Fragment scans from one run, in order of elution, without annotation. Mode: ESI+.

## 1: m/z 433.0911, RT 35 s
407.1012 25
367.1082 40
366.1075 149
365.1042 999
347.0894 24
305.0820 64
269.0491 27
268.0464 77
267.0440 787
264.0737 34
246.0492 27
245.0500 79
227.0383 33
203.0495 68
192.0558 20
185.0306 30
183.0530 24
177.0113 74
175.1176 21
165.0112 22
147.0010 67
145.0488 35
127.0392 23
104.9919 79
97.0282 22
90.0545 113
85.0273 26

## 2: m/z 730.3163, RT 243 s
546.2464 86
460.2249 121
441.1488 219
427.2311 71
415.1949 112
399.1866 132
361.1555 326
360.1549 143
358.2148 80
342.0764 149
340.1561 75
332.1558 88
316.1349 66
302.1345 236
261.1563 81
246.1295 75
245.1274 223
233.1650 69
231.1146 146
230.1130 999
229.1538 103
229.1211 70
217.1337 174
215.1374 84
215.1034 77
213.0869 141
212.1005 102
202.1173 101
195.0780 115
187.1072 380
159.1119 597
159.0923 308
136.0768 76
120.0810 238
119.0821 350
86.0954 112

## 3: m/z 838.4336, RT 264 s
838.4322 256
725.3566 92
673.3471 50
656.3195 112
655.3162 440
654.3127 999
636.2913 46
560.2746 61
559.3370 75
558.3264 140
557.2567 55
530.3351 77
490.2372 157
489.2350 573
445.2419 220
417.2478 111
394.1961 172
392.1829 70
375.2095 105
374.2076 451
346.2185 51
332.1605 49
282.1819 103
281.1128 109
278.1494 63
277.1530 75
263.1346 50
262.1253 122
261.1232 799
234.1300 46
233.1282 622
229.1183 116
201.1250 44
185.1255 51
136.0753 177
86.0942 49

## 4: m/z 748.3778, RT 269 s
686.3212 85
668.3657 35
594.3272 69
566.3347 78
556.2835 63
555.2750 134
537.2667 29
527.2869 49
482.2467 44
481.2431 88
460.2212 26
454.2509 30
453.2474 62
443.1932 70
442.1925 170
436.2240 37
431.2663 49
424.1805 60
369.1634 78
368.1595 194
348.1552 53
331.1627 62
329.1824 45
318.1778 54
314.1359 49
233.1642 28
227.1038 76
221.0922 66
218.1223 109
217.1186 999
216.1005 34
199.1081 77
136.0762 47
120.0801 244
104.0537 50
86.0955 55

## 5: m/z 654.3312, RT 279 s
341.1573 82
333.0585 58
311.1086 55
279.1166 228
264.1418 259
263.1393 999
252.1255 93
251.1215 397
203.1170 141
86.0962 91

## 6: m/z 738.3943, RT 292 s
735.3763 43
557.2940 32
490.1562 35
429.2369 28
375.1317 23
357.1792 30
328.2221 76
314.2031 28
244.0951 45
216.1420 113
215.1386 999
211.1438 25
201.1230 111
173.1276 63
169.1320 26
120.0810 59
86.0960 50

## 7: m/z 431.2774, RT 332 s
431.2765 999
429.3682 169
370.2966 115
123.0818 41
121.0995 44
116.0711 102

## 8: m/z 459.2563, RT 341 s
459.2574 999
457.3311 104
203.1121 30
118.0919 29

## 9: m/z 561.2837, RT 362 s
561.2833 999
559.2673 22
540.2560 7
367.2984 9
349.2867 7
199.1510 6
164.0377 10
160.9502 10
142.9382 142

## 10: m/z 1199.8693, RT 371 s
808.5776 24
807.5755 47
434.2963 43
433.2928 173
417.2890 38
416.2859 249
415.2825 999
357.2788 24

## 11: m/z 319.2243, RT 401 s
319.2242 332
179.1437 107
151.1114 999
123.0820 54
109.0649 70

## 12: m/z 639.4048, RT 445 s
639.4014 999
622.4038 84
621.3943 76
486.3014 62
485.3048 105
468.2978 28
467.2926 29
314.2755 73
313.2740 295

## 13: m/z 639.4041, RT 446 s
639.4069 999
621.3915 130
485.3083 69
467.2825 48
371.1877 53
314.2741 50
313.2764 346
158.9595 53
155.0103 83

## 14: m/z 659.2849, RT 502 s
659.2878 999
657.4357 14
391.1742 14

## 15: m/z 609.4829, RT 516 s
606.3900 81
328.2302 222
327.2260 999

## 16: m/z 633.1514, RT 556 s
633.1492 999
494.4875 29
466.4552 23
360.0308 21
357.0645 47
355.0710 68
332.1094 54
331.1031 49
299.0590 22
287.0061 31

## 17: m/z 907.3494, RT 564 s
907.3505 999
515.1980 10

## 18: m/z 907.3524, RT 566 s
907.3488 999
736.5340 7
599.4286 15
305.9841 7

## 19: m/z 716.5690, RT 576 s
555.5219 110
554.5150 300
538.5142 90
537.5068 489
536.5021 999
519.4964 38
518.4970 64
300.2905 48
284.8179 45
283.2864 56
282.2776 320
273.2596 48
272.2576 142
264.2694 125
226.9514 37
195.0991 38
185.0776 45
184.0734 321
149.1319 39
95.0842 40

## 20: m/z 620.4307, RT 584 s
620.4296 999
618.4178 50
558.0177 169
554.4491 36
552.4366 79
541.0129 70
540.0057 638
494.4929 38
478.9922 53
477.9857 172
475.9960 164
457.9878 49
455.9887 131
427.3226 34
416.9542 39
415.9735 81
413.9821 124
395.9716 36
393.9698 181
391.9725 34
353.9533 37
351.9631 107
334.2445 46
331.9503 82
329.9608 35
309.9573 47
290.9217 58
290.0133 35
289.9430 58
287.9468 40
284.8092 51
269.9323 44
184.8892 52

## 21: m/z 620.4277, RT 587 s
620.4315 999
618.4039 37
558.0166 194
541.0098 65
540.0047 547
477.9852 151
475.9911 104
457.9803 41
455.9874 59
415.9760 73
413.9764 77
393.9686 123
352.9433 44
351.9607 64
346.7921 45
331.9543 99
329.9559 40
291.9458 40
284.8152 53
226.9541 46
184.8868 81

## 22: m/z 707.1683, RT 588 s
707.1685 999
705.6131 24
360.0291 25
357.0697 28
356.0776 39
355.0748 22
299.0620 24
200.9497 61
184.0728 329
137.0584 27

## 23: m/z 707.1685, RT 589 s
707.1691 999
446.7123 23
361.0271 28
357.0731 38
313.2751 25
306.2824 27
284.8116 35
216.9261 24
200.9565 35
185.0745 27
184.8885 61
184.0732 265

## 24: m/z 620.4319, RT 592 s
620.4280 999
558.0158 102
541.0077 48
540.0043 420
493.9972 32
478.9852 34
477.9899 143
475.9934 135
474.4627 32
457.9815 37
455.9895 82
416.9578 36
415.9726 64
413.9786 76
413.9402 31
395.9615 50
393.9722 113
371.9753 38
351.9554 32
334.2407 41
331.9551 57
311.9496 32
284.8125 43
267.9374 37
237.1165 45
226.9540 29
184.8895 72
90.9755 30

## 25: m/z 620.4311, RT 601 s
620.4319 999
558.0183 91
541.0067 29
540.0066 315
477.9854 106
475.9963 59
455.9899 57
415.9725 34
413.9701 34
393.9688 65
373.9666 30
351.9570 24
334.2431 32
331.9482 23
290.9270 29
269.9378 25
216.9241 23
184.8875 38
158.9635 30

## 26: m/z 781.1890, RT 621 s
781.1873 999
431.0809 25
359.0377 25
357.0653 72
356.0691 31
355.0708 60
343.0193 23
299.0651 26
297.0808 22
285.0092 39
226.9496 23
223.0632 49
216.9232 64
184.0724 25
167.0533 23

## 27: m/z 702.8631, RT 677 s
635.4398 46
634.4396 84
430.9084 38
362.9260 135
294.9351 41
227.9551 57
226.9506 999
216.9221 38
158.9633 278
90.9755 54

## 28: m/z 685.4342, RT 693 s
685.4338 999

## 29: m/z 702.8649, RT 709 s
634.4534 48
634.4133 20
430.9152 80
362.9283 117
296.9952 29
294.9399 49
227.9547 29
226.9518 999
158.9652 170
90.9762 55

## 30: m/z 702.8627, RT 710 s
634.4484 44
430.9124 27
362.9266 112
294.9411 55
227.9551 48
226.9512 999
159.9676 26
158.9646 301
90.9760 103

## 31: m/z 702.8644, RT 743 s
635.4458 43
634.4449 100
430.9136 73
362.9267 157
294.9386 70
228.9555 20
227.9543 32
226.9517 999
158.9638 234
90.9773 43

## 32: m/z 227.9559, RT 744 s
189.1148 38
174.9853 88
172.9878 256
164.9906 277
163.9976 70
162.9927 999
158.9613 53
148.0846 46
144.9816 52
131.0610 32
90.9759 463

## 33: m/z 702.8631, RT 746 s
430.9133 55
362.9258 148
294.9393 38
227.9554 37
226.9516 999
158.9641 256
90.9767 63

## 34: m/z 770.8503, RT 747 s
634.4477 37
512.4442 39
430.9119 97
362.9290 193
359.8834 39
294.8573 42
228.9568 58
227.9571 62
226.9512 999
158.9632 273
90.9777 79

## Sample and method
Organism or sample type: Kyphosus
Mass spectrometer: maXis
Material: gut digesta
Extract: 50% MeOH/H2O
Gut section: midgut 3
Method: polar C18, ESI positive, DDA, maXis HD
Study: Fishgut Samples from Kona June 2019
